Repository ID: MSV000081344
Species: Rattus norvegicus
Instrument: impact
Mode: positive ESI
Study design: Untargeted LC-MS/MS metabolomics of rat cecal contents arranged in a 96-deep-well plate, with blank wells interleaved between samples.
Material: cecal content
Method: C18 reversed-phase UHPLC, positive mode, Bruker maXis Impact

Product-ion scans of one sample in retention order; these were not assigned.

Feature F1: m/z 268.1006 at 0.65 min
114.056/46; 136.062/336; 137.046/999; 138.049/79; 157.063/117; 179.047/71; 197.057/179

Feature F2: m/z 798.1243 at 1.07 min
159.091/52; 160.076/999; 161.078/103; 177.103/325; 178.105/40; 291.077/43; 622.028/148

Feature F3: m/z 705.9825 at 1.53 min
602.020/150; 622.031/54; 644.008/999; 645.016/149; 685.969/75; 705.984/342

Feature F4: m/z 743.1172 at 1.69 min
105.069/110; 122.097/228; 540.009/45; 622.029/999; 623.032/131

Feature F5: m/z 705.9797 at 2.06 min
84.961/75; 582.019/57; 602.029/247; 603.030/76; 622.024/92; 637.992/51; 644.012/999; 645.014/175; 705.983/257

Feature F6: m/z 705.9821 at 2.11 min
602.019/113; 644.012/999; 645.011/118; 685.976/51; 705.984/267

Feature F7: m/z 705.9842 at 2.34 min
602.023/242; 622.026/75; 644.011/999; 645.015/197; 705.979/281

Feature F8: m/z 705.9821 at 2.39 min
602.025/104; 644.012/999; 645.011/160; 705.981/227

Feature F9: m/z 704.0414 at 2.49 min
602.023/112; 644.013/999; 645.013/130

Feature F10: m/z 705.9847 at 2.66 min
582.032/41; 602.021/172; 622.042/44; 644.010/999; 645.011/163; 646.016/54; 705.983/172

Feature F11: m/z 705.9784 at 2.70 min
602.025/107; 603.030/42; 622.039/43; 644.010/999; 645.009/182; 646.011/43; 705.979/342

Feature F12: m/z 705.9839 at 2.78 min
582.013/50; 602.021/127; 622.025/44; 644.012/999; 645.013/136; 705.983/298

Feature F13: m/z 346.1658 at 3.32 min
84.081/51; 110.070/49; 168.082/51; 184.077/82; 185.084/143; 186.091/115; 246.114/221; 256.132/43; 284.130/296; 285.137/999; 286.141/257; 346.166/922

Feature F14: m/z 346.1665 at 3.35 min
101.059/57; 110.072/71; 139.084/43; 168.082/62; 185.081/122; 186.090/68; 246.114/218; 284.129/331; 285.136/999; 286.142/229; 300.138/41; 343.181/49; 346.166/841

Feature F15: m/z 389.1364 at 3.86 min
84.080/137; 86.099/99; 136.039/80; 136.074/175; 150.054/78; 164.036/257; 164.071/97; 173.130/339; 178.049/145; 186.110/91; 189.122/127; 224.053/310; 227.109/83; 245.134/122; 273.126/999; 291.134/209; 292.135/84; 387.214/77

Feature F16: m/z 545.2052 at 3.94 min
267.121/999; 268.126/109; 269.133/46; 301.074/895; 302.075/139

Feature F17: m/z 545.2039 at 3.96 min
265.106/182; 266.110/44; 267.121/506; 268.124/79; 301.074/999; 302.077/167; 303.068/48

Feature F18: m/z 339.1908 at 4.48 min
83.087/46; 126.092/50; 136.076/434; 137.077/52; 164.071/999; 165.075/152; 182.083/356; 183.084/71; 222.147/46

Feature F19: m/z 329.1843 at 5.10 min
93.069/52; 105.068/45; 133.101/100; 145.101/62; 147.117/60; 148.073/75; 185.133/57; 253.195/79; 327.232/120; 329.185/999

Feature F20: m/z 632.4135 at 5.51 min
147.114/73; 159.116/143; 161.132/115; 195.140/127; 207.141/74; 329.246/108; 337.255/126; 355.264/999; 356.267/160; 373.275/397; 374.278/142; 429.234/206; 447.243/427; 448.247/131; 465.254/728; 466.255/245; 483.263/171; 632.413/658

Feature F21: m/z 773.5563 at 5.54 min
161.133/62; 193.122/81; 255.211/147; 311.237/79; 329.249/999; 330.251/231; 347.259/107; 355.264/273; 356.268/75; 373.275/200; 374.277/59

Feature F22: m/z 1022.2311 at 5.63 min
337.254/71; 355.264/673; 356.268/163; 373.274/999; 374.278/276; 375.283/42; 391.285/680; 392.289/167; 817.580/52

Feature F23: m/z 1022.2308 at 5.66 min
337.254/65; 355.263/666; 356.268/172; 373.275/999; 374.276/269; 375.285/41; 391.287/603; 392.290/198; 632.414/71; 632.917/56; 817.586/50

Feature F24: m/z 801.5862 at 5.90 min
180.102/64; 337.258/71; 353.249/82; 355.218/43; 355.264/999; 356.267/271; 357.277/155; 371.260/82; 373.276/520; 374.279/137; 389.270/103; 391.286/74; 407.276/79

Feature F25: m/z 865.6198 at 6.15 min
161.131/59; 177.165/135; 203.182/41; 339.270/50; 357.280/999; 358.283/251; 373.274/44; 409.311/86; 427.322/134; 428.324/40; 437.308/53; 447.242/99; 449.258/52; 455.318/295; 456.322/80; 473.328/337; 474.332/109

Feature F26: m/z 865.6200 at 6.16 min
161.134/56; 175.147/42; 177.164/190; 221.155/40; 339.271/60; 357.280/999; 358.282/258; 409.310/64; 427.322/113; 437.305/46; 447.242/80; 449.258/75; 455.316/339; 456.320/99; 473.326/277; 474.331/104

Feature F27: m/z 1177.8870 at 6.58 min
339.269/54; 357.280/999; 358.283/283; 375.290/209; 376.294/55; 785.593/177; 786.596/96

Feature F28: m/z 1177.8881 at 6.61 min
339.269/50; 357.280/999; 358.283/261; 375.290/191; 376.294/51; 785.594/147; 786.597/79

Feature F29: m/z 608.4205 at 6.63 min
247.172/41; 357.280/999; 358.283/295; 403.271/42; 431.249/161; 432.254/43; 447.244/109; 449.258/382; 450.262/87; 467.269/185; 468.268/55

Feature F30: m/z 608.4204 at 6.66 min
339.270/47; 357.280/999; 358.283/266; 403.268/48; 431.247/154; 432.250/43; 447.243/66; 449.258/406; 450.261/104; 467.268/257; 468.275/71

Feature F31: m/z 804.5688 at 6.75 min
357.280/219; 358.283/56; 413.267/53; 415.283/999; 416.286/175; 433.293/166; 608.421/51; 608.922/42

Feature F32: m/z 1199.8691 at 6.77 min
415.282/999; 416.286/258; 433.293/149; 434.296/40; 807.574/190; 808.577/105

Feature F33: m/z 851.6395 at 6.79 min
177.164/70; 189.164/58; 233.154/42; 247.172/56; 339.270/83; 357.280/999; 358.283/255; 395.331/61; 423.328/79; 441.337/201; 442.340/65; 457.330/43; 459.345/73

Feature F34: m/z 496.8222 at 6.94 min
86.098/49; 125.000/68; 149.135/74; 184.073/999; 185.078/99; 495.307/256

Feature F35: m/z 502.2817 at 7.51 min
397.243/69; 415.251/226; 433.263/691; 434.264/164; 451.275/999; 452.278/287; 499.343/105

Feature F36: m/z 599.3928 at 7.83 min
209.115/572; 210.117/102; 413.267/585; 414.273/184; 415.278/60; 479.282/52; 533.270/58; 533.318/83; 597.303/185; 599.389/999

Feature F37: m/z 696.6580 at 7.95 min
311.295/999; 312.301/240; 563.268/102; 693.470/56; 696.652/365

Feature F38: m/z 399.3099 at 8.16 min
399.273/166; 399.309/999

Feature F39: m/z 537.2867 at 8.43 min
120.967/59; 133.088/54; 493.326/57; 509.295/268; 510.298/152; 537.287/999

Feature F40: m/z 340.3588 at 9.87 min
88.076/136; 340.358/999

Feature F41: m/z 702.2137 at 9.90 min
167.056/106; 223.064/514; 224.064/103; 225.043/244; 281.053/100; 285.010/282; 297.083/124; 299.062/554; 300.062/178; 355.071/999; 356.072/332; 357.069/191; 359.028/448; 360.030/162; 361.029/127; 371.101/288; 372.104/109; 429.090/253

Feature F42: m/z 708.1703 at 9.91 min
223.060/190; 225.058/197; 285.012/118; 286.006/126; 299.064/180; 300.068/143; 301.064/226; 311.297/163; 355.069/205; 356.073/203; 357.069/374; 358.068/240; 360.027/120; 361.027/231; 362.028/150; 706.147/288; 706.487/447; 708.171/999

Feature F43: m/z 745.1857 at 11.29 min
81.031/69; 117.090/71; 175.136/54; 226.954/56; 233.177/52; 380.260/78; 409.277/62; 409.767/82; 447.293/91; 467.313/112; 467.817/110; 496.334/109; 496.846/60; 525.349/70; 554.369/80; 679.465/96; 737.508/64; 745.184/999

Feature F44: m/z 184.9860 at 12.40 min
90.947/75; 93.954/47; 97.969/439; 98.970/65; 101.949/81; 108.957/50; 113.964/452; 115.979/87; 116.972/999; 117.979/240; 118.942/184; 118.967/264; 119.973/79; 126.968/258; 128.939/57; 131.975/206; 136.953/134; 159.968/69
